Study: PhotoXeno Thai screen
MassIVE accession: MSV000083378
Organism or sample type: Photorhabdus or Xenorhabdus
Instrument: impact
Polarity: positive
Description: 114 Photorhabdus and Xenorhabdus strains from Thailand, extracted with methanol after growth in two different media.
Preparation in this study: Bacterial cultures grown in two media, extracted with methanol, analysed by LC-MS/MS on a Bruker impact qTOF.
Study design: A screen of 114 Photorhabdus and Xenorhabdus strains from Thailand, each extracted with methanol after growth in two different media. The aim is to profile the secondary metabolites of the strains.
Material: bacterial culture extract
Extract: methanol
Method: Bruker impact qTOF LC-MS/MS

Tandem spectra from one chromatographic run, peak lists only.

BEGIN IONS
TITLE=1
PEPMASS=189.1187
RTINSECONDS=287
144.080 100
115.054 39
143.072 35
120.080 26
117.056 24
118.066 23
137.107 21
132.101 19
122.084 16
107.011 15
END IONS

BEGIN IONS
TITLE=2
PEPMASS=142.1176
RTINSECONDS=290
118.064 100
117.056 80
128.048 23
118.939 16
103.052 15
116.054 13
110.062 11
97.992 10
126.965 9
109.062 8
END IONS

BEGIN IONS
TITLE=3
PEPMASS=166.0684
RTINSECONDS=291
137.023 100
95.059 90
112.086 30
136.038 13
109.028 12
138.066 9
152.081 7
138.027 7
107.011 7
96.063 6
END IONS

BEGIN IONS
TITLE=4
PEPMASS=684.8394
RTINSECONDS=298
347.106 100
244.127 87
363.083 56
362.181 46
684.842 44
195.062 39
347.131 30
366.202 30
557.256 29
359.154 25
END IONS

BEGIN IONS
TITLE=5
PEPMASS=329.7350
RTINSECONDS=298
108.993 100
106.997 92
147.058 55
118.032 55
197.058 50
195.061 33
108.000 31
196.064 30
114.090 30
149.054 29
END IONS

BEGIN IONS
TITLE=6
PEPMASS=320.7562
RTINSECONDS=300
195.062 100
106.997 44
307.114 33
142.086 30
147.058 29
114.090 25
124.024 16
118.031 16
227.175 12
178.036 7
END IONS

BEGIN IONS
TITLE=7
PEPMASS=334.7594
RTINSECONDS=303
189.040 100
142.085 87
331.172 64
114.090 63
161.045 45
326.243 37
213.161 35
272.113 31
185.164 26
313.120 21
END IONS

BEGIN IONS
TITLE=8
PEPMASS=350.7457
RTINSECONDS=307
114.090 100
142.086 36
343.281 23
217.136 17
245.131 15
158.100 10
230.196 9
213.170 6
169.134 5
165.104 5
END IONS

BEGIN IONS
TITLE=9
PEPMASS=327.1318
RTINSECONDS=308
116.016 100
100.111 89
132.066 73
95.058 65
162.023 63
176.052 61
114.090 58
152.946 51
134.977 50
128.107 50
END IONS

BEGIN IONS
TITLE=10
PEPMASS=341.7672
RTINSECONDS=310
114.090 100
142.085 91
340.178 60
227.175 36
199.180 35
340.259 31
230.197 16
341.771 14
213.170 12
326.255 11
END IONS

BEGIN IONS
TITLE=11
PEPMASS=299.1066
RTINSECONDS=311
299.110 100
213.073 74
195.061 45
151.122 32
220.088 18
232.096 16
237.139 14
105.069 14
283.144 12
127.036 10
END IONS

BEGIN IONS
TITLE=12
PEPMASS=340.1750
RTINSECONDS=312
340.178 100
142.086 73
114.090 51
199.180 49
227.175 49
230.197 17
337.169 14
213.168 10
326.254 10
337.671 8
END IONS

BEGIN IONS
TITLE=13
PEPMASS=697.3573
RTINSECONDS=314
697.360 100
133.085 8
300.157 2
369.147 2
130.063 2
244.094 2
366.202 2
456.210 2
244.126 2
351.195 2
END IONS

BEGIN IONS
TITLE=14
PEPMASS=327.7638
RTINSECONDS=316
142.085 100
114.090 86
227.176 46
100.111 30
132.065 28
156.102 24
315.275 20
327.768 20
199.180 19
202.192 17
END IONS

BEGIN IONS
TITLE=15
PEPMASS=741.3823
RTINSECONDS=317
741.386 100
380.215 16
381.218 4
133.085 3
389.082 2
407.092 1
309.179 1
134.087 1
177.112 1
393.138 1
END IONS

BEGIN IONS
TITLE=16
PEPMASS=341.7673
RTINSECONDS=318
133.085 100
102.066 71
124.079 42
177.112 19
155.099 17
114.090 17
100.111 12
142.085 11
146.093 10
134.089 5
END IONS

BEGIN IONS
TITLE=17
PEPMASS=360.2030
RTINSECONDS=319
100.111 100
114.090 27
142.085 27
343.282 24
133.086 23
128.106 23
203.139 17
357.297 16
144.077 13
166.091 13
END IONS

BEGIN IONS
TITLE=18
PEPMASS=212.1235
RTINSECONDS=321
152.107 100
96.044 48
98.058 44
120.081 33
115.054 23
108.080 23
144.081 20
154.072 19
194.116 14
114.090 13
END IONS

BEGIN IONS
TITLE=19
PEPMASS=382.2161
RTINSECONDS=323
133.085 100
144.077 59
177.112 38
166.090 34
122.064 23
188.104 19
99.043 15
210.116 14
111.043 11
221.137 8
END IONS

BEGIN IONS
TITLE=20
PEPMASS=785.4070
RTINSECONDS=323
785.409 100
458.227 9
133.086 7
459.228 3
177.115 3
131.072 1
547.182 1
693.280 1
282.083 1
393.218 1
END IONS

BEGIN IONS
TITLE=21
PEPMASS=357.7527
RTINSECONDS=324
133.085 100
102.066 57
124.080 42
177.112 26
142.085 22
155.098 20
114.090 20
146.093 14
245.132 13
100.111 12
END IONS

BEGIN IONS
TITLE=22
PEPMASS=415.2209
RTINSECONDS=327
133.086 100
111.044 41
149.023 39
230.114 35
99.043 32
144.077 31
252.126 27
177.112 24
166.089 24
208.100 21
END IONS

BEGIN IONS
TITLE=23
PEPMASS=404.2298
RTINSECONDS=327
133.085 100
144.077 45
166.090 35
177.112 31
111.043 18
123.078 18
122.064 14
188.103 14
100.050 14
99.043 13
END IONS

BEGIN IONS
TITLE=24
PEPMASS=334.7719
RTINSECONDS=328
100.111 100
128.106 65
114.090 62
142.086 61
156.101 55
202.192 37
227.175 35
334.775 31
241.191 26
199.181 24
END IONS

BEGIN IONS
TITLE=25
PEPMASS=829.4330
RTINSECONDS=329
829.437 100
133.084 9
177.112 5
444.172 3
213.121 3
244.098 3
568.703 3
485.200 3
611.145 3
488.180 2
END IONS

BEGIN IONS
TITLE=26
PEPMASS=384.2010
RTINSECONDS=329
133.085 100
102.066 50
124.080 37
177.112 33
155.098 23
146.093 12
111.072 8
147.112 6
214.180 6
199.125 6
END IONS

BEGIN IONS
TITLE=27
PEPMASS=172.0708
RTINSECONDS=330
124.075 100
144.081 72
130.065 51
155.060 49
117.058 47
128.061 39
111.067 30
115.054 21
132.081 19
143.072 17
END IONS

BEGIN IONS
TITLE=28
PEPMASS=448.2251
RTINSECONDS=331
448.228 100
437.238 3
445.219 3
133.086 3
445.722 2
318.128 1
437.738 1
252.128 1
144.077 1
230.114 1
END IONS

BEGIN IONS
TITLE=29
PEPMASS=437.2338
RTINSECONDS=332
133.085 100
437.235 34
111.043 29
177.112 28
230.114 26
166.090 24
144.077 23
99.043 23
393.212 19
391.193 18
END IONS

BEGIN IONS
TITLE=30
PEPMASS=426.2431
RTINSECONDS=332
133.085 100
122.064 33
144.077 32
177.112 31
166.091 21
111.043 19
99.043 16
188.103 14
155.070 12
100.051 11
END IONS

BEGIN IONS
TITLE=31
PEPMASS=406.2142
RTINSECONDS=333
133.085 100
102.066 52
124.080 40
177.112 39
155.099 25
146.093 13
406.217 11
221.138 7
134.088 7
199.126 6
END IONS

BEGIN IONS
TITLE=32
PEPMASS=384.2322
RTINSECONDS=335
147.113 100
214.180 89
136.974 83
214.988 56
130.086 49
230.960 43
133.084 41
308.974 37
303.099 25
242.175 24
END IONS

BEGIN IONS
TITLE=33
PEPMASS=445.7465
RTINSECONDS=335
133.086 100
177.112 35
144.078 23
122.064 21
99.043 20
111.043 18
155.070 16
166.091 15
131.069 13
241.135 13
END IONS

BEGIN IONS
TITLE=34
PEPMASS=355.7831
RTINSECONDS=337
100.111 100
128.106 41
156.101 31
354.274 17
199.181 15
355.787 13
227.176 12
241.192 8
230.197 8
101.114 6
END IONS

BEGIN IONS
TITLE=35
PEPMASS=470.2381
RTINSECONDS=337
470.241 100
467.233 3
133.085 2
459.249 2
459.752 2
467.733 2
296.152 1
177.113 1
99.043 1
252.129 1
END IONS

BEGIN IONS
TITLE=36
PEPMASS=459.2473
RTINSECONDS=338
133.085 100
99.043 30
177.112 28
111.043 27
252.127 26
144.076 25
459.246 21
296.154 18
166.090 16
274.137 16
END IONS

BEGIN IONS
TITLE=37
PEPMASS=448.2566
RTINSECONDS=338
133.085 100
144.077 53
177.112 34
166.090 33
188.104 26
210.117 20
122.063 19
439.252 17
221.139 14
111.044 13
END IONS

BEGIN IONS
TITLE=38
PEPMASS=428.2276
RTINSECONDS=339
133.085 100
177.112 38
102.066 38
124.080 29
155.098 25
146.093 15
428.231 10
199.125 9
111.072 7
221.138 6
END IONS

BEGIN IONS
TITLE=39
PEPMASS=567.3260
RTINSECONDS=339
133.085 100
177.112 41
567.327 24
243.124 14
239.149 13
195.122 12
155.069 10
283.175 9
134.089 9
287.149 9
END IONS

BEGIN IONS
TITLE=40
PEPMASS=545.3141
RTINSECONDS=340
309.178 100
133.085 97
155.070 26
355.786 25
177.113 24
545.316 23
113.059 18
131.069 16
428.289 15
239.149 14
END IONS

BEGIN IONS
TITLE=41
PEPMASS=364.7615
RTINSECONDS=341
100.110 100
261.126 64
357.296 47
173.080 36
142.086 35
217.059 34
350.153 31
144.043 30
303.079 29
114.093 28
END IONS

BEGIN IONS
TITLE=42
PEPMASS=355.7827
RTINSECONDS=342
100.111 100
128.106 45
156.101 35
114.090 34
199.180 34
142.086 33
354.275 29
227.177 26
355.786 25
340.261 16
END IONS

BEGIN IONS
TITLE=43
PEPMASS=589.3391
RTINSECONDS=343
133.085 100
177.112 36
283.174 10
195.123 10
239.149 10
155.069 9
243.122 9
111.043 9
287.148 7
371.227 7
END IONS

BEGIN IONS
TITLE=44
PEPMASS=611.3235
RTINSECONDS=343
611.325 100
133.085 18
608.317 9
177.112 6
608.820 4
600.836 4
600.333 4
609.322 2
221.138 2
243.122 2
END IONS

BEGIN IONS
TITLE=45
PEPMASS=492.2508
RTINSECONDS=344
492.254 100
133.085 15
134.026 8
186.087 5
177.112 4
122.064 4
481.264 4
489.246 3
99.043 3
367.097 2
END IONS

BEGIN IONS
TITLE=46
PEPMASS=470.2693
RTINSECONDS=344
133.085 100
144.077 70
166.090 65
177.112 43
188.103 39
461.266 34
210.115 34
232.130 17
254.141 16
461.767 15
END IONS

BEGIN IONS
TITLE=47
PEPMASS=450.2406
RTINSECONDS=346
133.085 100
177.112 50
102.066 45
155.099 31
124.080 23
146.093 15
199.125 13
221.139 12
295.164 7
450.243 6
END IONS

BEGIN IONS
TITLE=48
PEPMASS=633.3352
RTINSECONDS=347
633.338 100
133.085 15
630.329 8
177.112 6
622.348 5
630.835 5
622.848 3
631.333 2
243.123 2
111.043 2
END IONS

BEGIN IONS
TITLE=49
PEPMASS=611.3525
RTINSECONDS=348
133.085 100
177.112 41
239.149 13
283.175 12
155.070 11
195.123 10
287.149 9
243.123 9
131.070 8
327.201 8
END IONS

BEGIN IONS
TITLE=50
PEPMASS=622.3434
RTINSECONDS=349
133.085 100
622.346 54
177.112 41
261.130 33
481.262 27
393.211 25
437.236 24
305.158 21
349.183 20
217.104 17
END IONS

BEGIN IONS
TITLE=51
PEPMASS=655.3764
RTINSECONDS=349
133.085 100
652.344 34
177.112 34
644.359 23
652.847 23
644.862 20
653.348 11
283.176 9
287.149 9
221.138 9
END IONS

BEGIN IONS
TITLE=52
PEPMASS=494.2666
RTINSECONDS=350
494.270 100
144.077 5
133.085 5
166.090 4
483.279 3
492.257 3
491.264 3
188.102 2
177.112 2
254.144 2
END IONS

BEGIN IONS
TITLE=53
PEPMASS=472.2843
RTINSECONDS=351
133.085 100
177.112 44
155.098 33
102.067 27
124.081 25
146.093 21
221.138 18
199.124 17
470.242 6
243.152 6
END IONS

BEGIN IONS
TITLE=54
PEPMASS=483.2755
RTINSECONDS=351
133.086 100
144.077 63
166.089 57
177.112 53
188.103 40
210.117 32
232.131 20
103.038 20
221.137 15
155.099 14
END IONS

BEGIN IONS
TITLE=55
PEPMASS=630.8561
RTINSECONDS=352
133.085 100
177.112 41
239.148 11
155.070 10
283.175 9
195.123 9
327.203 9
221.138 7
131.069 6
287.150 6
END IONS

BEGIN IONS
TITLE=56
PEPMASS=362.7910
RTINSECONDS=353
100.111 100
128.106 45
156.102 32
354.276 22
199.180 17
362.794 15
241.191 11
227.177 10
244.213 9
101.114 7
END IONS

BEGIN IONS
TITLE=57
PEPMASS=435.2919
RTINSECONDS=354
435.295 100
143.117 67
171.113 59
133.086 42
388.256 24
270.181 22
275.172 21
258.146 18
293.161 18
185.164 16
END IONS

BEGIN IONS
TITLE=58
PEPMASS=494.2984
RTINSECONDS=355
133.085 100
177.112 58
155.099 31
102.066 27
124.080 22
199.125 19
221.139 16
146.093 14
243.151 8
491.910 7
END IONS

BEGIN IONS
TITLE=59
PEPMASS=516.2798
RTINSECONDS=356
133.085 100
177.112 54
516.282 49
102.066 38
124.080 32
155.099 30
199.126 23
221.139 22
146.093 14
243.152 8
END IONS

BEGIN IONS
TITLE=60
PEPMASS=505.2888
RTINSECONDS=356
503.266 100
133.085 51
503.601 49
177.113 22
501.595 20
144.077 18
501.258 15
166.090 14
188.103 13
501.928 13
END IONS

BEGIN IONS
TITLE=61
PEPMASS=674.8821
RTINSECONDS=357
133.085 100
177.112 43
221.139 10
239.149 9
327.201 8
131.070 8
283.176 8
243.123 8
134.089 7
195.123 7
END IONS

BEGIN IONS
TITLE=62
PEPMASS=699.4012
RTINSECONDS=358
133.085 100
177.112 38
221.138 10
283.175 8
239.149 8
131.069 7
175.097 7
287.149 7
134.089 7
113.059 6
END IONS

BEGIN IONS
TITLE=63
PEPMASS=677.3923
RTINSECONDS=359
133.085 100
177.112 43
283.175 12
221.138 12
239.149 9
131.070 9
175.096 8
327.202 7
195.123 7
134.089 7
END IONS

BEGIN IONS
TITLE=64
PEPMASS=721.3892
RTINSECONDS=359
721.390 100
133.085 26
177.112 10
718.381 6
710.400 4
710.902 4
718.891 4
719.410 3
131.070 2
221.139 2
END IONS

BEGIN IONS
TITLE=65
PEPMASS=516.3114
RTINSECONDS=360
133.085 100
177.112 50
155.098 20
221.138 19
102.066 18
124.079 13
437.233 13
393.210 11
144.077 11
481.263 9
END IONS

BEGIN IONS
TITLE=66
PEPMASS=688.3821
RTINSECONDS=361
133.085 100
177.113 31
688.386 27
684.370 23
481.262 19
393.210 17
437.238 15
349.182 15
331.174 14
305.159 13
END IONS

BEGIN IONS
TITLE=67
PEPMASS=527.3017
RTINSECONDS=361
133.085 100
177.111 38
144.077 21
525.290 20
525.618 16
437.233 14
393.208 12
103.038 11
199.128 10
155.070 9
END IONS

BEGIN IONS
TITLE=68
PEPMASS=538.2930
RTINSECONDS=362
133.085 100
177.112 52
124.080 33
102.066 27
155.099 24
199.125 20
221.138 20
538.297 14
243.151 12
146.093 12
END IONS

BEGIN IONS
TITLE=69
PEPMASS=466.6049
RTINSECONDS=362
133.085 100
177.112 35
190.086 16
327.201 10
283.177 9
221.137 9
371.268 8
144.080 8
371.229 8
239.148 8
END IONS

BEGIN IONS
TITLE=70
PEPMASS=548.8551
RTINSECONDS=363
133.085 100
547.292 55
166.089 44
177.112 37
144.076 36
188.103 31
210.116 26
254.142 22
545.284 19
548.856 19
END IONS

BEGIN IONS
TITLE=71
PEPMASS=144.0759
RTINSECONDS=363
115.053 100
117.057 74
117.068 46
116.057 18
127.054 16
128.049 14
142.065 12
103.054 10
129.057 5
95.047 5
END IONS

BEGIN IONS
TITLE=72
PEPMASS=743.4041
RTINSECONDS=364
133.085 100
743.404 82
177.112 39
221.138 8
131.070 8
283.175 8
175.096 7
239.149 6
155.070 6
327.202 6
END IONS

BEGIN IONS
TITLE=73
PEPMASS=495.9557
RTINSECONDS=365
133.085 100
177.112 36
495.959 16
221.138 10
239.149 9
134.088 9
415.254 8
327.203 8
131.070 8
283.175 8
END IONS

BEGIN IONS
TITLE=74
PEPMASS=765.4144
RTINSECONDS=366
765.416 100
133.085 40
177.112 16
762.930 4
763.437 4
131.070 4
113.059 3
762.405 3
221.139 3
754.426 3
END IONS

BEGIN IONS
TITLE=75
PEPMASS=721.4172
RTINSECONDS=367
133.085 100
177.112 42
335.747 24
221.139 11
131.069 11
441.297 10
283.177 9
327.206 9
336.251 9
134.089 8
END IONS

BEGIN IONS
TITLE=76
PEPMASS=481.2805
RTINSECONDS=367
133.086 100
177.112 40
481.284 17
181.048 12
155.098 12
160.043 11
415.253 11
459.279 11
239.148 11
354.094 11
END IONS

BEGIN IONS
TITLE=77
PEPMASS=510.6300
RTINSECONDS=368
133.085 100
177.112 36
221.138 12
283.175 9
380.131 8
239.149 8
131.070 8
371.228 7
415.254 7
327.202 7
END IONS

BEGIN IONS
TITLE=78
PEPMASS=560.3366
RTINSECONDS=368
133.085 100
177.113 35
437.238 18
393.209 16
525.290 14
221.138 13
481.263 12
166.090 11
134.089 9
155.098 9
END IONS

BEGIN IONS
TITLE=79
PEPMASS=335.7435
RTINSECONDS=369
171.149 100
260.197 77
147.112 65
213.160 56
185.165 53
199.144 41
129.102 31
130.085 30
312.227 12
261.199 11
END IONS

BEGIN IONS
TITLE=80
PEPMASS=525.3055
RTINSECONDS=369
133.085 100
177.112 42
525.308 16
221.139 10
239.149 8
113.059 8
195.123 7
327.201 7
283.176 7
371.227 7
END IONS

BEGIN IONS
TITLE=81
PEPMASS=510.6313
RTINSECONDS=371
380.131 100
133.085 34
492.183 18
381.134 17
177.112 16
382.128 9
147.058 4
221.139 4
493.186 4
134.089 3
END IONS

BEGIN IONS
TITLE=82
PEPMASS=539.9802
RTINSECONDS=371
133.085 100
177.112 39
539.985 15
221.138 9
134.089 8
239.149 7
131.070 7
327.202 7
175.096 6
283.175 6
END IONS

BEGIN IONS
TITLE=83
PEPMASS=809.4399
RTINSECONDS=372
809.441 100
133.085 88
177.112 33
221.138 11
806.961 11
175.096 8
131.069 8
134.089 6
265.164 6
375.201 6
END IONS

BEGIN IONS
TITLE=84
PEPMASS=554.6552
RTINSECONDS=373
133.085 100
177.112 39
221.138 11
554.647 10
239.148 7
283.175 7
131.070 7
134.088 6
175.097 6
113.059 6
END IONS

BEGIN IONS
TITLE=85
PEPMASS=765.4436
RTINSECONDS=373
133.086 100
408.247 40
452.818 31
177.112 30
453.316 16
221.138 16
327.199 14
335.749 13
349.185 13
178.111 12
END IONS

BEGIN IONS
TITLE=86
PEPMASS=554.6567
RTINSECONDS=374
133.085 100
177.112 42
554.659 18
221.138 11
239.149 8
131.070 7
283.175 7
371.228 7
134.089 6
175.097 6
END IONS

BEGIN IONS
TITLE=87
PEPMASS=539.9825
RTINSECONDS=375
133.085 100
177.112 49
221.138 13
327.201 11
539.986 11
415.254 9
283.176 9
239.150 8
459.278 7
134.089 7
END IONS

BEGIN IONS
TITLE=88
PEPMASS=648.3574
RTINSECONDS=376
133.085 100
648.362 88
177.112 54
155.098 28
221.138 22
124.080 20
102.066 16
199.126 14
146.093 11
243.152 11
END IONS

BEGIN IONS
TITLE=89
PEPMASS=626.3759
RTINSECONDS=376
133.085 100
177.112 52
221.139 26
155.098 25
124.079 19
265.165 17
102.067 17
243.152 16
576.978 14
199.125 10
END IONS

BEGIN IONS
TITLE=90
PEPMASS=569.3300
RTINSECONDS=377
133.085 100
177.112 42
569.332 14
221.138 11
131.069 8
134.089 8
283.176 6
327.200 6
371.227 5
415.254 5
END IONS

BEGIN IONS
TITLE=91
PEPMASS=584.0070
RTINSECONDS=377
133.085 100
177.112 41
221.137 9
131.069 8
175.096 7
415.253 7
265.163 7
239.149 6
283.174 6
303.099 6
END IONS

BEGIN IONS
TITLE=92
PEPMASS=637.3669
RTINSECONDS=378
635.344 100
635.679 83
133.086 55
591.321 29
591.653 22
177.112 20
633.341 13
633.673 13
144.076 12
434.833 11
END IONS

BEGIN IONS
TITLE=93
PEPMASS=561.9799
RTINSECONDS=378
133.085 100
177.112 34
221.139 14
525.290 12
435.335 11
393.206 10
327.201 10
434.833 9
131.069 9
349.185 8
END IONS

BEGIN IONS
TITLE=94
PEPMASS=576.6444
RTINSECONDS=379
133.085 100
576.647 38
177.113 33
569.318 13
221.138 12
481.262 10
437.237 10
434.833 8
525.287 8
188.102 7
END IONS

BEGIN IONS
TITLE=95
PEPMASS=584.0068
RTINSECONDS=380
133.085 100
177.112 43
584.009 17
221.138 13
371.228 7
239.149 7
283.175 7
155.098 6
134.089 6
131.070 6
END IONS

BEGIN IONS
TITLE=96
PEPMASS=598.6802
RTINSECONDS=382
133.085 100
177.112 41
221.139 12
131.070 9
598.680 8
155.098 8
134.089 8
175.097 7
327.202 7
283.176 6
END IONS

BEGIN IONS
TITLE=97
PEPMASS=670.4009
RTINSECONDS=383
133.085 100
177.111 68
102.067 35
155.099 32
221.139 28
199.125 26
124.079 23
621.002 17
620.674 17
427.826 14
END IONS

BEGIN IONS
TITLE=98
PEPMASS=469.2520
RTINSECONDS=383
133.085 100
144.076 56
177.112 56
166.090 55
188.103 38
102.066 31
124.080 30
221.138 29
199.125 27
146.093 27
END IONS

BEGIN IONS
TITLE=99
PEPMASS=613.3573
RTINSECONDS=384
133.085 100
177.112 54
613.355 17
221.138 13
134.089 9
175.096 9
283.175 8
265.163 7
239.149 6
503.305 6
END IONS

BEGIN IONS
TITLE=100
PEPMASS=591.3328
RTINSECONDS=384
133.085 100
177.112 40
591.326 23
160.043 17
589.316 16
588.320 15
569.311 12
588.645 11
221.139 11
542.633 11
END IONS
